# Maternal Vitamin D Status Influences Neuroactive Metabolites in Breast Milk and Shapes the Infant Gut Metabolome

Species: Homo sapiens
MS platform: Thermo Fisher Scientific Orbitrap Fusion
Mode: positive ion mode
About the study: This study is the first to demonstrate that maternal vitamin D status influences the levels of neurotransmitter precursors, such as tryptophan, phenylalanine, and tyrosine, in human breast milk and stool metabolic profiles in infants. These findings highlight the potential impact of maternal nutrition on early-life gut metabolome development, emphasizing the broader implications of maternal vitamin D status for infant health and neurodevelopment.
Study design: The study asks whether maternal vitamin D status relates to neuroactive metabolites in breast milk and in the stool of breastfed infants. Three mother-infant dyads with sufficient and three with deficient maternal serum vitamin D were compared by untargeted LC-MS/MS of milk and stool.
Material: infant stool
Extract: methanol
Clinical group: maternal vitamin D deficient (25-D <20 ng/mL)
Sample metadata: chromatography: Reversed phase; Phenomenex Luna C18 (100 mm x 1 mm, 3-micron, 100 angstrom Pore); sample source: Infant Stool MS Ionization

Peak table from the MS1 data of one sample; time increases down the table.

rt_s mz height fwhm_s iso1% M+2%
1370 129.055 1.3e5 12 - -
1370 313.235 3.2e4 12 - -
1370 308.279 2.0e4 12 - -
1373 129.055 1.3e5 5 - -
1373 291.253 2.9e4 13 22 -
1373 457.277 1.7e4 9 - -
1374 271.227 1.9e4 45 24 -
1375 221.117 2.2e4 12 - -
1375 247.227 1.8e4 12 - -
1375 294.206 1.7e4 10 - -
1376 371.300 8.2e4 5 25 -
1376 112.018 1.2e5 6 - -
1376 195.138 1.8e4 15 - -
1377 203.143 2.7e4 13 18 -
1379 371.263 1.7e4 6 - -
1380 620.436 1.6e4 9 - -
1381 111.522 3.3e4 220 - -
1381 113.017 2.2e4 319 - -
1383 147.065 9.9e4 26 - -
1383 371.262 1.7e4 8 - -
1384 355.224 1.8e4 10 - -
1385 112.018 1.2e5 3 - -
1386 371.364 1.8e4 8 - -
1388 371.301 8.2e4 12 22 -
1388 112.018 1.2e5 8 - -
1389 112.520 1.5e4 44 - -
1390 371.301 6.5e4 8 - -
1391 371.329 7.4e4 67 - -
1391 371.364 1.6e4 5 - -
1392 147.065 1.0e5 33 - -
1393 468.308 2.9e4 10 22 -
1395 163.075 5.3e4 24 14 -
1395 372.304 1.8e4 2 - -
1396 143.981 1.7e4 329 - -
1396 112.018 1.2e5 4 - -
1397 383.279 1.5e4 12 - -
1397 227.128 1.9e4 19 - -
1397 400.305 1.5e4 11 - -
1398 405.261 1.9e4 11 38 -
1398 272.258 1.6e4 11 - -
1398 510.355 1.7e4 11 - -
1399 183.102 2.8e4 15 - -
1399 361.235 2.2e4 10 - -
1399 372.304 1.9e4 8 - -
1400 355.178 4.3e4 11 - -
1400 356.280 2.3e4 11 26 -
1400 211.169 2.0e4 13 - -
1401 112.018 1.3e5 15 - -
1401 264.240 3.8e4 10 - -
1401 386.326 2.4e4 11 - -
1401 393.196 1.8e4 10 - -
1401 185.154 1.4e4 14 - -
1401 371.301 8.4e4 10 - -
1401 317.209 1.8e4 11 26 -
1402 171.138 1.5e4 12 - -
1402 245.226 3.6e4 10 21 -
1402 357.173 2.0e4 10 - -
1402 225.185 1.9e4 14 - -
1402 199.169 1.7e4 21 - -
1402 197.154 1.7e4 15 - -
1402 207.174 1.5e4 11 - -
1403 372.347 1.6e4 11 - -
1403 371.264 1.5e4 13 - -
1404 365.136 5.0e4 21 - -
1404 343.154 3.3e4 21 - -
1406 165.983 2.8e4 34 - -
1409 421.232 7.6e4 10 22 -
1409 444.308 3.8e4 9 23 -
1409 369.319 1.6e4 5 - -
1410 467.288 1.6e4 9 - -
1411 129.055 1.3e5 6 8 -
1411 251.237 6.3e4 10 20 -
1411 371.292 1.8e4 12 - -
1412 124.087 1.0e5 60 - -
1412 384.204 2.5e4 8 23 36
1412 427.389 1.9e4 8 - -
1413 129.055 1.2e5 2 - -
1413 233.226 1.7e4 8 - -
1415 371.301 8.7e4 14 28 -
1416 112.018 1.2e5 3 - -
1417 286.906 1.7e4 151 - -
1417 129.055 1.3e5 7 - -
1417 273.185 2.2e4 11 - -
1418 371.263 1.7e4 9 - -
1418 371.300 8.0e4 5 23 -
1420 371.345 1.9e4 4 - -
1422 147.065 9.1e4 3 - -
1423 205.086 3.2e4 12 - -
1423 124.087 1.1e5 11 - -
1424 371.301 9.0e4 8 - -
1424 599.285 3.3e4 11 - -
1424 335.125 2.7e4 10 20 -
1426 165.983 2.7e4 9 - -
1428 286.238 2.3e4 10 17 -
1428 389.345 1.9e4 243 - -
1429 141.983 9.7e4 402 6 -
1429 147.065 9.1e4 5 - -
1430 371.303 2.9e4 4 - -
1431 371.329 5.8e4 3 - -
1432 371.301 9.0e4 10 23 -
1432 112.018 1.3e5 8 - -
1432 371.265 1.5e4 4 - -
1433 242.183 1.7e4 236 - -
1437 129.055 1.3e5 5 - -
1439 371.329 6.1e4 13 - -
1439 112.018 1.2e5 5 - -
1440 371.260 2.1e4 2 - -
1441 372.304 1.8e4 3 - -
1441 124.087 1.1e5 21 - -
1441 165.983 2.7e4 22 - -
1442 112.520 1.5e4 39 - -
1442 399.272 1.5e4 13 - -
1443 147.065 9.8e4 11 - -
1443 273.185 8.7e4 11 21 -
1443 372.304 1.7e4 3 - -
1444 297.242 2.8e4 20 - -
1445 331.284 2.8e4 11 - -
1447 524.370 9.8e4 12 32 7
1447 371.301 7.5e4 8 22 -
1447 599.285 3.3e4 10 43 -
1447 361.222 3.3e4 10 - -
1447 371.365 1.9e4 31 - -
1447 383.204 3.6e4 10 24 -
1447 517.282 2.1e4 24 - -
1447 279.232 1.6e4 17 - -
1449 371.301 7.3e4 6 - -
1450 371.303 3.4e4 4 - -
1450 371.263 1.8e4 7 - -
1450 210.067 1.4e4 8 - -
1451 301.141 5.1e4 10 - -
1451 209.070 3.5e4 8 - -
1451 150.027 2.2e4 12 - -
1451 372.304 1.7e4 4 - -
1451 303.181 1.5e4 10 - -
1451 147.065 9.5e4 16 - -
1452 205.086 1.2e5 11 - -
1453 371.227 1.9e4 7 - -
1455 603.482 1.9e4 42 - -
1455 644.589 2.7e4 64 - -
1456 124.087 1.1e5 8 - -
1456 327.271 3.1e4 126 - -
1456 339.158 2.3e4 10 20 41
1456 372.304 1.8e4 6 - -
1456 341.128 3.9e4 10 - -
1458 112.018 1.2e5 6 - -
1458 165.983 2.6e4 13 - -
1459 372.304 2.0e4 4 - -
1460 371.366 1.9e4 7 - -
1460 371.261 1.6e4 4 - -
1461 147.065 9.6e4 5 - -
1461 379.238 3.0e4 32 - -
1462 141.983 9.8e4 26 - -
1462 643.586 5.2e4 89 - -
1463 371.301 8.0e4 11 - -
1463 124.087 1.2e5 4 - -
1463 100.510 6.4e4 644 - -
1463 209.013 2.5e4 193 - -
1464 255.148 3.3e4 148 - -
1464 186.222 2.8e4 253 - -
1464 475.399 1.8e4 39 - -
1464 124.087 1.0e5 5 - -
1464 327.251 2.3e4 14 22 -
1464 371.344 1.7e4 4 - -
1464 356.137 1.5e4 223 - -
1464 228.232 1.5e4 24 - -
1465 223.988 7.0e4 423 - -
1465 284.911 4.3e4 197 - -
1466 371.301 9.5e4 12 - -
1466 111.522 3.1e4 59 - -
1466 371.347 1.5e4 6 - -
1466 184.002 2.4e4 273 - -
1467 372.304 2.1e4 11 - -
1468 112.018 1.1e5 1 - -
1469 305.269 2.3e4 16 26 -
1469 341.266 2.0e4 18 28 -
1469 349.183 1.8e4 62 - -
1469 336.311 1.5e4 18 - -
1470 112.018 1.3e5 8 - -
1470 146.980 4.4e4 106 - -
1470 158.986 3.6e4 17 - -
1470 603.491 1.5e4 43 - -
1471 167.986 2.1e4 208 - -
1472 124.087 1.1e5 3 - -
1474 482.324 9.1e4 12 32 7
1474 165.983 2.1e4 19 - -
1475 124.087 1.1e5 3 - -
1475 311.162 4.2e4 9 - -
1476 147.065 9.6e4 13 - -
1476 312.160 1.7e4 8 41 -
1476 144.982 9.3e4 109 7 -
1476 371.301 6.5e4 9 - -
1478 311.664 1.5e4 8 - -
1479 112.018 1.2e5 8 - -
1480 590.425 1.5e4 10 29 -
1484 395.211 7.1e4 22 - -
1485 283.250 8.4e4 4 - -
1485 151.148 1.6e4 3 - -
1486 282.100 1.4e4 16 - -
1486 283.230 3.3e4 3 - -
1487 283.247 5.5e4 3 - -
1487 265.243 3.4e4 5 - -
1487 286.273 3.1e4 11 - -
1487 401.218 1.9e4 24 - -
1487 310.131 1.8e4 19 - -
1487 173.544 1.4e4 2 - -
1487 141.983 4.0e4 4 - -
1487 190.627 1.7e4 13 - -
1487 320.247 1.7e4 11 42 -
1488 283.321 4.1e4 2 18 -
1488 371.293 2.8e4 9 - -
1488 151.148 2.1e4 9 - -
1489 167.143 1.2e5 12 - -
1489 371.327 1.0e5 9 - -
1489 163.148 9.8e4 12 17 -
1489 324.290 7.7e4 12 - -
1489 143.107 6.6e4 12 - -
1489 123.117 2.2e4 11 - -
1489 172.141 1.7e4 10 - -
1489 241.216 1.1e5 12 16 -
1489 177.164 9.6e4 12 18 -
1489 153.127 9.2e4 11 - -
1489 199.206 6.8e4 12 - -
1489 223.206 6.0e4 12 - -
1489 129.091 4.5e4 11 - -
1489 150.384 3.7e4 8 - -
1489 125.096 3.2e4 12 - -
1489 281.933 3.1e4 8 - -
1490 623.521 9.9e4 12 40 10
1490 149.132 8.9e4 11 - -
1490 191.179 8.4e4 12 17 -
1490 135.117 6.0e4 13 - -
1490 118.065 5.7e4 12 - -
1490 139.112 5.3e4 13 18 -
1490 185.190 3.7e4 11 - -
1490 150.386 3.2e4 6 - -
1490 324.259 2.7e4 8 - -
1491 171.138 1.3e5 13 - -
1491 284.602 3.7e4 6 - -
1491 121.101 2.9e4 12 - -
1491 109.101 2.1e4 13 - -
1491 111.080 1.8e4 12 - -
1491 137.132 1.8e4 13 - -
1491 639.486 1.6e4 16 - -
1491 157.122 9.1e4 13 - -
1491 283.275 9.0e4 10 - -
1491 205.195 3.9e4 11 - -
1491 115.075 2.2e4 13 - -
1491 165.164 2.1e4 11 - -
1491 325.293 1.8e4 12 - -
1491 168.146 1.5e4 12 - -
1492 323.256 1.3e5 9 - -
1492 437.222 4.0e4 18 - -
1492 228.204 3.4e4 12 - -
1492 396.219 2.5e4 23 - -
1492 281.928 2.5e4 6 - -
1492 284.607 2.2e4 6 - -
1492 265.261 1.8e4 6 - -
1493 283.280 3.7e4 10 - -
1494 601.509 7.1e4 8 - -
1494 318.300 5.9e4 11 - -
1494 284.257 4.5e4 6 - -
1494 265.244 2.5e4 4 - -
1494 534.300 2.3e4 7 - -
1494 419.276 1.6e4 14 - -
1494 371.329 9.6e4 15 - -
1494 400.215 7.8e4 23 - -
1494 296.115 1.6e4 18 - -
1494 402.213 1.5e4 19 - -
1495 380.209 2.6e4 21 - -
1495 211.141 3.2e4 17 27 -
1495 283.322 2.2e4 3 - -
1495 609.508 1.9e4 10 - -
1495 372.304 1.6e4 2 - -
1495 414.321 1.5e4 10 - -
1497 371.299 5.4e4 5 - -
1497 326.269 1.6e4 16 - -
1499 375.250 4.2e4 18 20 -
1499 370.295 3.9e4 23 - -
1499 227.128 2.3e4 19 - -
1499 371.329 7.2e4 56 - -
1500 331.224 3.6e4 12 - -
1500 183.102 3.5e4 17 - -
1501 283.175 1.7e4 173 - -
1502 147.065 8.8e4 7 - -
1503 144.982 1.0e5 25 - -
1504 409.271 2.5e4 158 - -
1505 144.982 9.7e4 2 - -
1505 371.364 1.8e4 4 - -
1506 136.022 1.2e5 2 - -
1506 110.020 1.5e4 64 - -
1507 283.253 1.5e4 6 - -
1507 371.301 7.3e4 15 27 -
1507 128.951 1.8e4 47 - -
1507 389.345 1.7e4 89 - -
1508 147.065 8.9e4 5 - -
1509 371.264 1.7e4 11 - -
1510 144.982 1.0e5 9 - -
1510 165.983 1.8e4 20 - -
1510 372.304 1.7e4 11 - -
1511 112.018 1.2e5 9 - -
1513 124.087 1.3e5 17 - -
1513 158.986 3.7e4 148 - -
1514 129.055 1.2e5 26 - -
1514 371.332 6.0e4 3 - -
1515 371.301 6.5e4 3 - -
1515 468.344 4.2e4 13 - -
1517 371.343 2.1e4 6 - -
1517 165.983 1.7e4 8 - -
1520 467.332 5.6e4 10 12 -
1520 371.301 7.4e4 10 - -
1522 510.391 4.7e4 12 39 -
1522 117.960 2.4e4 147 - -
1522 112.967 1.9e4 129 - -
1524 143.981 1.7e4 162 - -
1525 508.376 1.5e4 10 - -
1525 141.983 9.2e4 33 - -
1525 186.981 2.1e4 155 - -
1525 165.983 1.7e4 6 - -
1526 144.982 1.2e5 15 - -
1526 112.018 1.1e5 4 - -
1527 299.258 1.1e5 11 19 -
1528 174.957 2.6e4 90 - -
1528 147.065 9.0e4 17 - -
1528 371.367 1.7e4 14 - -
1529 371.266 1.6e4 13 - -
1529 371.301 8.0e4 7 24 -
1530 144.982 1.2e5 2 - -
1530 112.018 1.2e5 4 - -
1530 147.065 8.8e4 12 - -
1531 141.983 9.3e4 7 - -
1531 115.964 5.9e4 44 - -
1532 371.340 2.2e4 9 - -
1532 165.983 1.7e4 3 - -
1534 136.022 1.2e5 2 - -
1534 144.982 1.2e5 4 - -
1534 141.983 8.6e4 3 - -
1534 154.990 3.7e4 63 - -
1535 223.988 6.1e4 127 - -
1535 165.983 1.6e4 6 - -
1535 341.266 1.5e4 11 - -
1536 200.972 3.5e4 127 - -
1536 640.586 3.3e4 8 47 -
1538 371.301 7.4e4 7 - -
1539 111.522 3.6e4 107 - -
1540 371.301 9.4e4 3 22 -
1541 165.983 1.6e4 2 - -
1541 115.964 5.3e4 53 - -
1542 141.983 9.4e4 4 - -
1543 207.018 5.5e4 167 - -
1543 129.055 1.1e5 59 - -
1543 165.983 1.6e4 3 - -
1545 156.991 8.3e4 114 - -
1545 286.906 1.8e4 96 - -
1545 228.232 1.8e4 18 - -
1547 112.018 1.3e5 4 - -
1547 144.982 1.3e5 3 - -
1547 403.232 4.1e4 10 - -
1547 165.983 1.7e4 7 - -
1547 333.300 1.5e4 41 26 -
1548 425.214 3.3e4 10 26 -
1549 144.982 1.3e5 2 - -
1550 184.986 4.9e4 161 - -
1551 112.018 1.2e5 4 - -
1552 141.983 9.1e4 2 - -
1552 371.366 1.6e4 21 - -
1552 547.439 1.6e4 5 - -
1552 434.300 1.5e4 6 - -
1554 355.282 1.5e4 18 - -
1554 371.302 6.5e4 3 - -
1555 147.065 8.0e4 16 - -
1556 363.311 1.8e4 17 - -
1556 165.983 1.7e4 6 - -
1556 141.983 9.1e4 5 - -
1556 284.911 4.0e4 110 - -
1557 165.991 5.0e4 180 - -
1557 371.301 7.5e4 18 22 -
1558 113.017 2.2e4 143 - -
1558 165.983 1.5e4 6 - -
1558 112.018 1.2e5 6 - -
1559 255.148 2.8e4 105 - -
1559 184.002 2.6e4 180 - -
1559 341.266 1.9e4 14 - -
1559 319.284 1.7e4 15 - -
1560 275.258 2.7e4 13 - -
1561 100.510 5.4e4 29 - -
1562 371.301 6.6e4 14 - -
1563 153.993 1.8e4 117 - -
1564 298.282 3.6e4 9 - -
1564 279.268 1.8e4 9 23 -
1566 112.018 1.2e5 8 - -
1566 371.303 2.6e4 4 - -
1567 141.983 8.8e4 5 - -
1568 147.065 7.6e4 18 - -
1568 371.266 1.6e4 4 - -
1569 300.290 1.0e5 11 19 -
1569 318.710 1.7e4 68 - -
1571 136.022 1.2e5 2 - -
1572 112.018 1.2e5 10 - -
1572 141.983 9.1e4 2 - -
1572 434.301 1.6e4 12 - -
